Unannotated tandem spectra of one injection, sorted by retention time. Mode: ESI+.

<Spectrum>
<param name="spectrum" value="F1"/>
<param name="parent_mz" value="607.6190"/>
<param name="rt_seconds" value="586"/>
<mz>95.0470 109.0233 129.9885 142.9359 226.9494 265.9664 365.2235 487.3424 505.3576 506.3664 507.3580 576.3947 577.3801 605.4249</mz>
<int>0.639 0.515 0.690 0.474 0.526 0.722 0.495 0.588 1.000 0.546 0.732 0.814 0.505 0.804</int>
</Spectrum>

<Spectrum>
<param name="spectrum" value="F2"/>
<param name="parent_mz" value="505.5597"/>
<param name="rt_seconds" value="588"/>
<mz>135.1221 153.1336 166.0943 214.1193 235.2025 253.2136 256.2526 288.9240 341.1679 367.3239 393.3586 411.2726 496.8326 503.3734</mz>
<int>0.634 0.817 0.774 0.620 0.916 0.690 0.662 0.789 0.732 0.718 0.690 0.774 1.000 0.690</int>
</Spectrum>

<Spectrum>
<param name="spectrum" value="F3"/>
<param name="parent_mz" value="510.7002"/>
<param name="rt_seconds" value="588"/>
<mz>254.2807 256.3103 258.2832 282.3134 283.3167 286.3126 306.8912 309.1075 492.5440 507.3236 507.8047 508.3176 508.5797 508.6618</mz>
<int>0.139 0.105 0.111 0.339 0.105 0.129 0.173 0.103 0.193 0.147 0.145 0.135 1.000 0.133</int>
</Spectrum>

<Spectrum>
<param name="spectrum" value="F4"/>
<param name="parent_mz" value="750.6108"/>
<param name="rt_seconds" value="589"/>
<mz>226.9554 320.8661 362.9496 654.3306 693.3561 694.3618 709.3813 710.3858 711.3837 712.3871 713.3918 714.3821 747.8464 748.5339</mz>
<int>0.060 0.040 0.045 0.039 0.133 0.052 1.000 0.625 0.659 0.166 0.060 0.059 0.040 0.043</int>
</Spectrum>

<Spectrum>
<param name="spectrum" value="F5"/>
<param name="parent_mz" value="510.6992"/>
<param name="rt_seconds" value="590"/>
<mz>254.2802 255.3137 258.2798 268.2979 282.3150 286.3053 310.3569 489.9114 492.5482 507.2867 507.3253 507.8031 508.3355 508.5777</mz>
<int>0.216 0.081 0.094 0.067 0.097 0.097 0.071 0.077 0.249 0.142 0.112 0.081 0.085 1.000</int>
</Spectrum>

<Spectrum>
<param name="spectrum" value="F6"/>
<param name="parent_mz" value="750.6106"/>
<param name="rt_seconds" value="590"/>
<mz>133.0875 247.1960 265.9714 430.9099 474.3457 638.2809 693.3402 694.3546 709.3775 710.3850 711.3756 712.3811 718.5741 746.8609</mz>
<int>0.048 0.042 0.049 0.038 0.039 0.041 0.039 0.061 1.000 0.379 0.489 0.145 0.044 0.039</int>
</Spectrum>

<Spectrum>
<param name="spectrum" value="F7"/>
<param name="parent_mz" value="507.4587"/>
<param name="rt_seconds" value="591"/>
<mz>171.0671 226.9486 232.1384 254.2827 255.2883 256.2971 283.2733 296.3299 373.7055 396.2840 417.2293 426.1855 437.2354 492.5503</mz>
<int>0.546 0.591 0.534 1.000 0.761 0.534 0.614 0.546 0.523 0.659 0.625 0.557 0.886 0.909</int>
</Spectrum>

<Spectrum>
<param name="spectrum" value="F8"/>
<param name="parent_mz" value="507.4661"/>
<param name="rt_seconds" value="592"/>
<mz>137.0926 254.2810 258.2755 268.2990 270.3239 282.3183 283.1089 283.3154 306.8996 331.2406 369.3560 407.3430 441.2426 505.3455</mz>
<int>0.675 1.000 0.879 0.952 0.602 0.976 0.566 0.566 0.735 0.578 0.663 0.566 0.566 0.856</int>
</Spectrum>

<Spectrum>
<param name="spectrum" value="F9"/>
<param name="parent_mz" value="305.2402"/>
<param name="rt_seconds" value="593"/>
<mz>183.9431 225.9056 287.9541 303.1077 303.1341 303.1774 303.2776</mz>
<int>0.703 0.568 0.649 1.000 0.540 0.554 0.433</int>
</Spectrum>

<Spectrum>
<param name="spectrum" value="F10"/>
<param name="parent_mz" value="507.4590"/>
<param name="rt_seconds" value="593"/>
<mz>144.0778 172.1097 173.0743 240.2692 254.2859 282.3159 286.3068 314.2424 373.2058 433.1020 437.2363 464.5042 475.7683 492.5476</mz>
<int>0.336 0.452 0.329 0.370 0.377 1.000 0.438 0.404 0.363 0.336 0.651 0.514 0.397 0.384</int>
</Spectrum>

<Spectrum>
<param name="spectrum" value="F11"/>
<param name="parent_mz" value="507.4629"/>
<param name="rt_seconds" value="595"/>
<mz>95.0859 188.0977 220.8503 226.9514 254.2816 260.1082 268.2948 282.3209 368.3205 421.2202 492.5529 493.5404 499.3611 499.8528</mz>
<int>0.718 0.667 0.628 0.680 0.795 0.615 1.000 0.795 0.628 0.872 0.834 0.705 0.667 0.731</int>
</Spectrum>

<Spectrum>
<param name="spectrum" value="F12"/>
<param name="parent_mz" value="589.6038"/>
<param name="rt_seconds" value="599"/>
<mz>226.9528 247.2103 248.2064 277.1453 319.2400 320.2318 402.7949 406.2163 444.8663 525.2773 548.4447 573.3997 586.4319 587.8309</mz>
<int>0.494 0.517 0.517 0.529 0.553 0.576 0.600 0.588 0.600 1.000 0.506 0.882 0.753 0.576</int>
</Spectrum>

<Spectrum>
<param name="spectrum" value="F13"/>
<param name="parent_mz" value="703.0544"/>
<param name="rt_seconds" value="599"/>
<mz>158.9635 226.9516 294.9345 325.2323 403.8458 430.9121 431.9146 525.8318 557.3008 566.8893 588.4374 589.4266 616.5134 701.5140</mz>
<int>0.263 1.000 0.133 0.112 0.101 0.433 0.151 0.105 0.112 0.201 0.278 0.107 0.103 0.486</int>
</Spectrum>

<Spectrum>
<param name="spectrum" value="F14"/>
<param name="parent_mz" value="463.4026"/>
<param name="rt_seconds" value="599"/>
<mz>207.0601 214.2185 242.2830 285.1587 296.0289 321.0511 348.1716 370.1871 393.2049 393.3272 437.6566 451.2173 461.1627 461.2934</mz>
<int>0.635 0.689 0.581 0.595 0.757 0.595 0.527 0.527 0.595 0.500 0.500 0.568 1.000 0.514</int>
</Spectrum>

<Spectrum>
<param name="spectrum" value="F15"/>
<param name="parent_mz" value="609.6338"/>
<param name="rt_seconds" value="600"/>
<mz>133.0853 200.9505 227.9591 273.1799 311.1782 336.9213 354.0288 357.0714 384.9282 404.0059 404.9141 474.8406 542.3254 607.8640</mz>
<int>0.304 0.297 0.318 0.291 0.297 1.000 0.352 0.372 0.304 0.345 0.284 0.284 0.304 0.291</int>
</Spectrum>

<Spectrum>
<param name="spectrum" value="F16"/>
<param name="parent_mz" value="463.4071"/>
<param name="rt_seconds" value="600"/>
<mz>90.9775 128.1511 242.2877 257.9501 288.9412 362.1425 362.7258 377.2299 378.2083 382.2199 393.2205 398.8435 402.2282 461.2718</mz>
<int>0.760 0.740 0.800 0.800 0.920 0.740 0.820 0.800 1.000 0.760 0.900 0.780 0.860 0.760</int>
</Spectrum>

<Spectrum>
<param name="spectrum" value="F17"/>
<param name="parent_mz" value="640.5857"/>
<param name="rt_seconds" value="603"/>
<mz>135.0044 140.9592 200.0967 217.0938 226.9478 241.1772 264.9378 308.8836 313.1681 344.2440 362.3396 368.3217 571.3416 638.4305</mz>
<int>0.796 0.815 0.815 0.852 1.000 0.796 0.907 0.815 0.778 0.815 0.889 0.796 0.889 0.796</int>
</Spectrum>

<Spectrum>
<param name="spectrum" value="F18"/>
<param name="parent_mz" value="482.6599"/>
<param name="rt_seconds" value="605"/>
<mz>155.1815 185.0430 195.1067 197.0822 243.2919 254.1516 254.2809 255.2769 333.2031 464.5074 467.3345 474.8053 480.5477 480.7810</mz>
<int>0.051 0.050 0.041 0.049 0.045 0.043 0.105 0.042 0.042 0.062 0.043 0.048 1.000 0.046</int>
</Spectrum>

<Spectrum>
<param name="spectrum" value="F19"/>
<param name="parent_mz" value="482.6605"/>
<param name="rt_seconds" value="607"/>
<mz>179.0889 232.1239 254.2852 290.1502 296.3410 345.0273 409.9430 441.2882 449.8202 464.5236 465.5200 479.5222 480.4312 480.5521</mz>
<int>0.060 0.058 0.117 0.058 0.060 0.059 0.059 0.079 0.057 0.057 0.068 0.054 0.066 1.000</int>
</Spectrum>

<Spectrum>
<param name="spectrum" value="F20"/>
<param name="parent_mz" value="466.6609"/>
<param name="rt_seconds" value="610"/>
<mz>151.9683 172.1132 226.9567 239.1411 262.9164 265.9633 299.7953 332.1898 364.7470 373.7201 384.2010 397.3176 463.7782 464.2941</mz>
<int>0.204 0.225 0.215 0.199 0.209 0.565 0.230 0.220 0.209 0.319 0.293 0.230 1.000 0.372</int>
</Spectrum>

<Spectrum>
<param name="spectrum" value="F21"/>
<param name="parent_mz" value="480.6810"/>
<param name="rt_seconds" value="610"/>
<mz>166.0836 184.8910 190.9019 228.2587 240.2669 254.2823 257.2977 263.2263 271.1356 286.3148 339.8489 441.2937 464.5073 466.5336</mz>
<int>0.544 0.544 0.500 0.489 0.522 0.944 0.478 0.466 0.444 0.500 0.489 1.000 0.678 0.567</int>
</Spectrum>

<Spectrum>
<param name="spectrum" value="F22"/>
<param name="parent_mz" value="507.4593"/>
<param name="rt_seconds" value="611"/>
<mz>122.0995 240.2840 254.2821 255.2941 256.2981 268.3000 276.8729 282.3161 289.2006 324.3527 442.8821 461.8866 464.5264 492.5514</mz>
<int>0.237 0.246 1.000 0.227 0.398 0.370 0.232 0.403 0.289 0.223 0.256 0.256 0.332 0.564</int>
</Spectrum>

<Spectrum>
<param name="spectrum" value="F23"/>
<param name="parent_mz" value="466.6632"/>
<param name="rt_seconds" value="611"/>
<mz>135.0754 139.0728 159.9639 172.1223 242.2340 242.2758 265.9613 314.1744 346.1499 425.1335 463.7764 464.2756 464.3241 464.7816</mz>
<int>0.347 0.372 0.364 0.397 0.380 0.430 0.669 0.455 0.356 0.388 1.000 0.703 0.694 0.422</int>
</Spectrum>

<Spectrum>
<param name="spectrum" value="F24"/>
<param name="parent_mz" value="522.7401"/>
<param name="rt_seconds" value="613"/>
<mz>226.9558 248.1315 270.3128 271.3169 337.7099 362.1992 388.8519 414.2706 464.5225 475.3242 486.2879 489.8044 503.3225 520.5809</mz>
<int>0.226 0.265 0.412 0.260 0.240 0.314 0.314 0.265 0.245 0.407 0.260 0.363 0.284 1.000</int>
</Spectrum>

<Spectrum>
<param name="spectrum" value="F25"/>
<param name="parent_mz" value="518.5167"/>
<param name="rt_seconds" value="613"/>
<mz>158.9651 174.0803 249.0647 276.9356 296.9185 305.1271 353.1667 361.1913 362.1954 473.3156 474.3197 485.7888 503.2907 516.4084</mz>
<int>0.224 0.185 0.341 0.194 0.207 0.461 0.203 1.000 0.526 0.655 0.771 0.241 0.237 0.207</int>
</Spectrum>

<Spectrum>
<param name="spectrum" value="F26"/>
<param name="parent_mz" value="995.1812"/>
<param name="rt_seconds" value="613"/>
<mz>129.9860 226.9514 265.9642 362.9300 398.8258 410.4968 430.9207 520.5845 522.5953 522.6658 523.5993 524.6056 724.9224 790.8568</mz>
<int>0.080 0.187 0.086 0.119 0.089 0.084 0.204 0.080 1.000 0.133 0.480 0.182 0.084 0.080</int>
</Spectrum>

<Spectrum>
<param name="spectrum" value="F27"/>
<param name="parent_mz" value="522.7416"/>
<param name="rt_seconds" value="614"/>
<mz>171.0667 270.3117 284.3083 284.3352 311.1981 317.9134 383.8657 385.1844 388.8564 464.5118 474.3192 485.8012 485.8539 520.5876</mz>
<int>0.368 0.444 0.410 0.562 0.389 0.389 0.423 0.423 0.423 0.764 0.396 0.396 0.410 1.000</int>
</Spectrum>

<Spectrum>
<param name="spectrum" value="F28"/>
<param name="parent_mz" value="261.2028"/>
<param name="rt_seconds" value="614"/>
<mz>192.8698 259.1096 259.2771</mz>
<int>0.634 0.464 1.000</int>
</Spectrum>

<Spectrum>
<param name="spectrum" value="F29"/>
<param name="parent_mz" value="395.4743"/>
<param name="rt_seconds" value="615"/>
<mz>107.0859 111.1199 133.1000 145.1004 159.1170 189.1602 213.1583 221.1367 231.0841 256.2201 271.0766 330.3320 393.2102 393.2991</mz>
<int>0.119 0.114 0.323 0.206 0.334 0.158 0.192 0.119 0.142 0.135 0.123 0.123 1.000 0.334</int>
</Spectrum>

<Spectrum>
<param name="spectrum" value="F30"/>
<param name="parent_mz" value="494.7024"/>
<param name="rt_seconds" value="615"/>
<mz>172.8696 185.8960 214.2555 226.9512 242.2830 268.3023 270.3179 353.1480 362.9228 406.2027 426.8089 430.9140 491.2916 492.5478</mz>
<int>0.168 0.205 0.154 0.698 0.336 0.164 0.299 0.175 0.332 0.188 0.154 0.154 0.161 1.000</int>
</Spectrum>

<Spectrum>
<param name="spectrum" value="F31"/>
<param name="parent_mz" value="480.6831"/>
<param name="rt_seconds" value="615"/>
<mz>189.9162 199.0922 212.2390 254.2847 255.2876 271.3156 343.2168 347.8808 380.2137 413.2614 415.2918 423.2279 448.2956 471.7565</mz>
<int>0.290 0.261 0.250 1.000 0.483 0.267 0.267 0.250 0.267 0.335 0.250 0.301 0.267 0.250</int>
</Spectrum>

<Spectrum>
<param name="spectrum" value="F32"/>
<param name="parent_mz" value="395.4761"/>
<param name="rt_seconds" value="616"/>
<mz>109.0996 128.0627 131.0862 145.0968 149.1315 158.9588 159.1179 179.1864 199.1477 255.2063 297.2615 380.3262 393.2102 393.2924</mz>
<int>0.226 0.100 0.113 0.167 0.144 0.102 0.128 0.107 0.100 0.106 0.096 0.098 1.000 0.209</int>
</Spectrum>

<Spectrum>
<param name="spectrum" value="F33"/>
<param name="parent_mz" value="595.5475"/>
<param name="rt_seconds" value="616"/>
<mz>171.0588 252.8755 341.0602 362.9327 388.8560 390.8318 425.1786 456.8415 525.2895 526.2999 531.4160 554.1748 561.8312 562.8692</mz>
<int>0.735 0.898 0.796 0.735 0.898 0.735 0.796 0.735 1.000 0.939 0.816 0.837 0.837 0.796</int>
</Spectrum>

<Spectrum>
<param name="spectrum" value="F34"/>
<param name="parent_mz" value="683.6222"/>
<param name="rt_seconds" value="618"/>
<mz>157.1626 226.9488 228.9622 289.9279 346.8828 444.8640 463.8077 469.9434 499.8017 569.8813 613.3382 616.5102 619.4185 681.4056</mz>
<int>0.570 1.000 0.481 0.570 0.506 0.570 0.506 0.721 0.544 0.493 0.886 0.519 0.493 0.860</int>
</Spectrum>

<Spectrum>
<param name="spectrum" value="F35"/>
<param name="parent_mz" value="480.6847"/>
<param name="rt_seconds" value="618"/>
<mz>112.1170 136.1106 227.1979 242.2786 254.2845 258.2911 282.3146 366.0236 367.8034 371.1805 401.3039 414.9621 447.0649 478.5034</mz>
<int>0.624 0.495 0.456 0.446 1.000 0.515 0.664 0.554 0.465 0.634 0.446 0.495 0.446 0.436</int>
</Spectrum>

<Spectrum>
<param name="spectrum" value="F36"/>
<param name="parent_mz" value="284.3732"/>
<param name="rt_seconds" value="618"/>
<mz>217.0862 243.8896 282.2678</mz>
<int>1.000 0.917 0.979</int>
</Spectrum>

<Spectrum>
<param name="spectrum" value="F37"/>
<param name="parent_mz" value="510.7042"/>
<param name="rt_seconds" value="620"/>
<mz>226.9512 254.2837 255.2872 258.2759 282.3160 284.3287 471.8013 492.5519 493.5577 494.5584 507.3271 507.8008 508.3302 508.5807</mz>
<int>0.051 0.121 0.046 0.062 0.147 0.040 0.043 0.163 0.056 0.044 0.064 0.043 0.051 1.000</int>
</Spectrum>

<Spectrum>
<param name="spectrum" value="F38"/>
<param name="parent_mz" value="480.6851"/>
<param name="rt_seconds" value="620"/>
<mz>134.0893 210.1131 215.0884 242.2945 254.2790 265.9534 309.2132 322.9373 335.2268 355.2211 411.1606 445.2448 478.2680 478.3278</mz>
<int>0.557 0.671 0.645 0.822 1.000 0.544 0.658 0.620 0.696 0.570 0.570 0.633 0.582 0.607</int>
</Spectrum>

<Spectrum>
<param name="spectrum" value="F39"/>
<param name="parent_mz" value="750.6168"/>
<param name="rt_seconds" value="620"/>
<mz>128.9531 226.9504 362.9281 684.4453 693.3488 709.3794 710.3853 711.3773 712.3812 713.3776 746.8366</mz>
<int>0.032 0.103 0.034 0.031 0.042 1.000 0.320 0.465 0.188 0.033 0.031</int>
</Spectrum>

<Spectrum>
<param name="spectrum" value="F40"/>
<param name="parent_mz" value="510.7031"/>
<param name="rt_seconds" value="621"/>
<mz>254.2833 258.2815 282.3136 286.3090 492.5471 493.5485 507.3264 507.8019 508.3297 508.5804</mz>
<int>0.054 0.063 0.117 0.072 0.081 0.068 0.067 0.037 0.040 1.000</int>
</Spectrum>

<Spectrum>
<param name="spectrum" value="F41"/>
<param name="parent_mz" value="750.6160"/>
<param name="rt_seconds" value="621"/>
<mz>115.0752 226.9473 506.2622 653.3164 654.3474 656.3160 693.3497 694.3506 695.3530 709.3812 710.3813 711.3790 712.3843 746.8538</mz>
<int>0.043 0.056 0.041 0.048 0.040 0.045 0.073 0.058 0.041 1.000 0.724 0.546 0.188 0.053</int>
</Spectrum>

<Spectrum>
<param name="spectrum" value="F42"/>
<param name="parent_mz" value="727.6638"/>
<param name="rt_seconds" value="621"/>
<mz>173.0783 184.8858 226.9513 252.8742 320.8615 350.9926 389.8516 443.3367 524.8156 544.8261 657.3568 664.6734 685.4374 725.5145</mz>
<int>0.552 0.850 1.000 0.804 0.988 0.552 0.540 0.908 0.574 0.540 0.552 0.620 0.655 0.655</int>
</Spectrum>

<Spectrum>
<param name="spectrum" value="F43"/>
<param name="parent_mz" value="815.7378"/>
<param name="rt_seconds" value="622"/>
<mz>150.1314 209.0361 213.0683 216.9193 226.9534 268.9658 388.8560 430.9241 493.2924 546.7371 562.8394 634.8688 687.4310 813.5397</mz>
<int>0.644 0.545 0.467 0.522 1.000 0.533 0.578 0.667 0.489 0.556 0.489 0.511 0.589 0.767</int>
</Spectrum>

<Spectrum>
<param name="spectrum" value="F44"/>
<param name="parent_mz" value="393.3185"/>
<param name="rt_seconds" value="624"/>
<mz>226.9493 255.2298 337.1134 391.1932</mz>
<int>1.000 0.606 0.770 0.738</int>
</Spectrum>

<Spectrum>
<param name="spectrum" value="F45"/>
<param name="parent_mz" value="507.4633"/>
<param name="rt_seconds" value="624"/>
<mz>211.1212 232.1311 254.2868 256.2962 258.2761 271.3183 282.3175 287.8715 306.8931 313.8422 437.2430 438.2335 492.5443 505.3914</mz>
<int>0.447 0.401 1.000 0.394 0.386 0.583 0.788 0.439 0.515 0.386 0.576 0.455 0.674 0.955</int>
</Spectrum>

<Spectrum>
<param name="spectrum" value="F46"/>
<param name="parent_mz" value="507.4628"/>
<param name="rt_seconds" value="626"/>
<mz>226.9498 240.2677 254.2841 257.3031 258.2769 282.3138 283.3199 286.3052 427.2831 437.2274 492.5528 493.5447 505.3347 505.3676</mz>
<int>0.351 0.287 0.777 0.495 0.332 1.000 0.351 0.302 0.292 0.287 0.643 0.287 0.366 0.307</int>
</Spectrum>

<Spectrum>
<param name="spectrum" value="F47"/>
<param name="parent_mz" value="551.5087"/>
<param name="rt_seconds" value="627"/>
<mz>142.0682 176.0225 253.2119 268.3080 280.1991 310.3586 413.2696 481.2580 483.4079 492.5462 505.3227 510.5423 522.5619 549.4151</mz>
<int>0.369 0.418 0.377 0.393 0.410 0.369 0.377 1.000 0.418 0.639 0.369 0.385 0.369 0.877</int>
</Spectrum>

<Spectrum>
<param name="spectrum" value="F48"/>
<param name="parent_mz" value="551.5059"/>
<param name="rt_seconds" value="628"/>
<mz>111.0411 198.2252 215.0888 235.2091 266.9802 296.3490 298.3149 299.1540 340.3578 481.2579 492.5515 493.5512 549.4207 551.5117</mz>
<int>0.181 0.159 0.184 0.155 0.155 0.188 0.152 0.171 0.320 0.340 1.000 0.285 0.152 0.152</int>
</Spectrum>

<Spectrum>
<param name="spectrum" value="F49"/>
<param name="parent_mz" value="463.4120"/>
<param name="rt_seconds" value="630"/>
<mz>158.9630 168.9291 199.0922 226.9489 265.0921 294.8548 309.1900 362.9972 389.2141 390.1989 393.2126 394.2115 395.2143 461.2239</mz>
<int>0.891 0.574 0.436 0.980 0.436 0.495 0.357 0.456 0.436 0.416 1.000 0.465 0.446 0.436</int>
</Spectrum>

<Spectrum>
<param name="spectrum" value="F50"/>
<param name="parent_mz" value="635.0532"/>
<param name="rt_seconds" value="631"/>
<mz>64.0024 158.9633 174.0331 226.9505 294.9608 362.9259 363.9207 391.8396 430.1823 430.9130 498.9066 568.9122 633.3895 633.4607</mz>
<int>0.126 0.181 0.110 1.000 0.124 0.785 0.150 0.124 0.136 0.799 0.399 0.119 0.167 0.167</int>
</Spectrum>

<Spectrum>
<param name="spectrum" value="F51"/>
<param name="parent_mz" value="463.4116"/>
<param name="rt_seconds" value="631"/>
<mz>132.9701 133.0849 158.9614 175.1110 184.8937 217.0371 226.9505 354.8027 366.0972 393.9614 445.2467 461.1620 461.2667 461.2999</mz>
<int>0.453 0.443 0.464 0.525 0.556 0.474 1.000 0.505 0.474 0.453 0.484 0.670 0.464 0.536</int>
</Spectrum>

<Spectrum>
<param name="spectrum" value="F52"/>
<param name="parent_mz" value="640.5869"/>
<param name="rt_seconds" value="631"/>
<mz>129.9883 201.1075 226.9522 279.2317 283.2559 341.3175 379.7600 441.7270 477.9177 569.3152 570.3248 571.3511 638.4048 638.6011</mz>
<int>0.454 0.416 0.990 0.509 0.435 0.416 0.407 0.426 0.537 1.000 0.416 0.416 0.491 0.639</int>
</Spectrum>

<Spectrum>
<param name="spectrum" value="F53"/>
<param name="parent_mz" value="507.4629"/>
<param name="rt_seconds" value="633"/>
<mz>216.9670 254.2816 255.2889 282.3130 286.3112 316.7936 321.9351 380.4238 437.2370 456.4935 492.5530 493.5534 504.2867 505.3368</mz>
<int>0.170 0.451 0.218 1.000 0.179 0.152 0.155 0.176 0.218 0.155 0.302 0.152 0.176 0.203</int>
</Spectrum>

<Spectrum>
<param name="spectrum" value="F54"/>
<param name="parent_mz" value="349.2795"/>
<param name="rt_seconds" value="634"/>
<mz>127.0381 162.9066 281.9014 318.1703 333.2859 347.1298 347.1730 347.2690</mz>
<int>0.581 0.465 0.465 0.605 0.558 0.314 1.000 0.605</int>
</Spectrum>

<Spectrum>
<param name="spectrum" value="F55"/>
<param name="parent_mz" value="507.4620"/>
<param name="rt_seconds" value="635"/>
<mz>158.9640 165.1388 166.0914 169.0844 232.1228 254.2853 256.2965 258.2860 282.3155 283.3214 437.2295 442.2753 492.5477 493.5477</mz>
<int>0.294 0.224 0.253 0.241 0.220 0.890 0.335 0.384 1.000 0.298 0.335 0.241 0.555 0.531</int>
</Spectrum>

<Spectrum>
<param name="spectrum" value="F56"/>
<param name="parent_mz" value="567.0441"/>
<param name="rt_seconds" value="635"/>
<mz>158.9635 167.0773 226.9517 227.9700 265.9621 294.9393 362.9304 375.2060 421.1755 430.9106 459.3028 465.5152 498.9088 565.4872</mz>
<int>0.461 0.168 1.000 0.150 0.168 0.378 0.990 0.161 0.171 0.413 0.161 0.157 0.259 0.182</int>
</Spectrum>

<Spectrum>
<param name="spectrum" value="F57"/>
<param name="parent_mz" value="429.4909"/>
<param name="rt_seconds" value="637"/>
<mz>133.1038 145.1003 146.1050 157.1056 158.9648 187.1171 197.1311 203.1812 226.9506 226.9860 253.1972 393.4682 411.3671 422.7251</mz>
<int>0.066 0.074 0.067 0.070 0.235 0.083 0.088 0.095 1.000 0.067 0.118 0.068 0.141 0.074</int>
</Spectrum>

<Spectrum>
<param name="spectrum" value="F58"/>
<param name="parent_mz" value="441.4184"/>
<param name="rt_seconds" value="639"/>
<mz>156.1371 226.9534 227.9405 253.1310 257.1417 306.1160 315.1315 329.8336 371.1672 371.2937 401.2821 405.3699 438.2336 439.2448</mz>
<int>0.358 0.334 0.367 0.334 0.334 0.358 0.317 0.400 0.383 0.334 0.342 0.367 0.317 1.000</int>
</Spectrum>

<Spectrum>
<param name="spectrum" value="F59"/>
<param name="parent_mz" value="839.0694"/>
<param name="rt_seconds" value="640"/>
<mz>158.9649 173.0741 197.9768 226.9511 362.9249 430.9114 433.8803 498.8924 510.5570 563.8291 566.8829 702.8666 774.8588 837.4864</mz>
<int>0.272 0.083 0.077 1.000 0.128 0.173 0.074 0.095 0.094 0.104 0.189 0.226 0.085 0.113</int>
</Spectrum>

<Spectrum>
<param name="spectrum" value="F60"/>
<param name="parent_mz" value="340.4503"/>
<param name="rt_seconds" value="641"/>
<mz>139.1479 140.9846 184.8883 187.0345 188.8511 191.0916 251.1212 252.8837 255.2241 258.9631 270.3105 301.1409 326.1827</mz>
<int>0.945 0.667 0.833 0.741 0.797 0.667 0.648 1.000 0.945 0.741 0.945 0.723 0.945</int>
</Spectrum>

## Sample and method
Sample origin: Cyanobacteria
Mass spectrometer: maXis
Preparation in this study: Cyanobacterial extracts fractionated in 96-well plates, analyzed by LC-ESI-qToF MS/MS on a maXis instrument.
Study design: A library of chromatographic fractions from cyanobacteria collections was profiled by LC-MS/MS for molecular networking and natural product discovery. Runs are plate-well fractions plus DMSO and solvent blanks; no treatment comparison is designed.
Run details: method: LC-ESI-qToF MS/MS, maXis
Dataset: Cyanobacteria
